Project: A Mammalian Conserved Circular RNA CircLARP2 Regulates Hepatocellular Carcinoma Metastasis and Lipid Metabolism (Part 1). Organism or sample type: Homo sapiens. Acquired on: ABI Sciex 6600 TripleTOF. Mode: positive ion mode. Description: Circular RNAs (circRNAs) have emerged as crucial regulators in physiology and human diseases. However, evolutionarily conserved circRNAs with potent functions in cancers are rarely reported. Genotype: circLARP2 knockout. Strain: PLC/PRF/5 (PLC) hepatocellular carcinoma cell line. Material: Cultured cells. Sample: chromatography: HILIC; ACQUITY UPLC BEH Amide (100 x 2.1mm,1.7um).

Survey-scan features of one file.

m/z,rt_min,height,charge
307.096,0.18,2.8e3,-
668.068,0.32,2.5e3,1
491.290,0.35,1.4e4,1
353.046,0.37,2.7e3,1
232.984,0.37,2.7e3,-
355.064,0.38,1.7e4,1
369.348,0.38,4.7e3,-
311.127,0.38,3.2e3,-
337.051,0.38,2.2e3,-
419.232,0.39,1.8e4,1
363.171,0.39,9.6e3,1
520.353,0.39,7.6e3,-
492.320,0.39,4.7e3,1
497.277,0.39,4.0e3,-
297.238,0.39,2.4e3,-
319.283,0.41,5.6e3,-
421.220,0.41,4.9e3,-
347.313,0.41,2.4e3,-
385.290,0.43,2.7e3,-
380.337,0.43,2.5e3,-
1194.815,0.44,7.5e3,-
709.513,0.45,1.9e4,1
612.179,0.45,1.8e4,1
445.117,0.45,1.8e4,-
758.212,0.45,1.4e4,-
661.386,0.45,1.3e4,-
759.214,0.45,1.2e4,-
760.219,0.45,1.1e4,-
723.512,0.45,1.0e4,-
701.408,0.45,9.3e3,1
751.543,0.45,8.6e3,-
822.471,0.45,8.2e3,1
624.411,0.45,7.4e3,-
768.577,0.45,7.2e3,-
740.542,0.45,7.1e3,1
736.541,0.45,4.6e3,-
427.338,0.45,4.0e3,-
662.439,0.45,3.9e3,-
439.202,0.45,3.7e3,-
207.031,0.45,3.6e3,-
762.217,0.45,3.3e3,-
1196.821,0.45,2.9e3,-
605.497,0.45,2.8e3,-
471.232,0.45,2.8e3,-
628.377,0.45,2.3e3,-
415.171,0.45,2.2e3,-
438.375,0.45,2.1e3,-
495.265,0.46,1.9e4,1
415.036,0.46,1.5e4,-
413.260,0.46,1.4e4,-
167.034,0.46,1.3e4,-
487.328,0.46,1.3e4,-
281.048,0.46,1.2e4,-
203.142,0.46,1.2e4,-
407.384,0.46,1.1e4,-
417.037,0.46,9.6e3,-
806.502,0.46,9.3e3,-
223.062,0.46,7.5e3,-
721.498,0.46,7.1e3,1
394.348,0.46,7.1e3,-
462.148,0.46,6.2e3,-
419.312,0.46,5.7e3,-
579.531,0.46,4.7e3,-
784.517,0.46,4.0e3,-
380.355,0.46,3.2e3,-
457.282,0.47,1.4e4,-
368.387,0.47,8.0e3,-
484.471,0.49,1.3e4,-
526.513,0.49,1.1e4,-
116.052,0.49,8.0e3,-
179.105,0.49,6.0e3,-
555.548,0.49,5.0e3,-
266.172,0.50,1.9e4,-
163.109,0.50,8.3e3,-
456.437,0.50,7.8e3,-
123.080,0.50,6.1e3,-
687.436,0.50,4.1e3,-
149.131,0.51,1.9e4,-
212.201,0.51,1.6e4,-
242.174,0.51,1.5e4,-
259.169,0.51,1.4e4,1
424.278,0.51,1.3e4,-
107.085,0.51,1.3e4,-
131.085,0.51,1.3e4,-
170.155,0.51,1.2e4,-
147.116,0.51,1.1e4,-
184.169,0.51,1.1e4,-
224.162,0.51,1.0e4,-
95.085,0.51,1.0e4,-
121.101,0.51,1.0e4,-
91.053,0.51,9.7e3,-
111.080,0.51,8.0e3,-
409.307,0.51,7.7e3,-
291.214,0.51,7.7e3,-
434.308,0.51,7.6e3,-
137.096,0.51,7.5e3,-
149.095,0.51,7.5e3,-
319.188,0.51,7.4e3,-
239.087,0.51,6.4e3,-
105.069,0.51,6.3e3,-
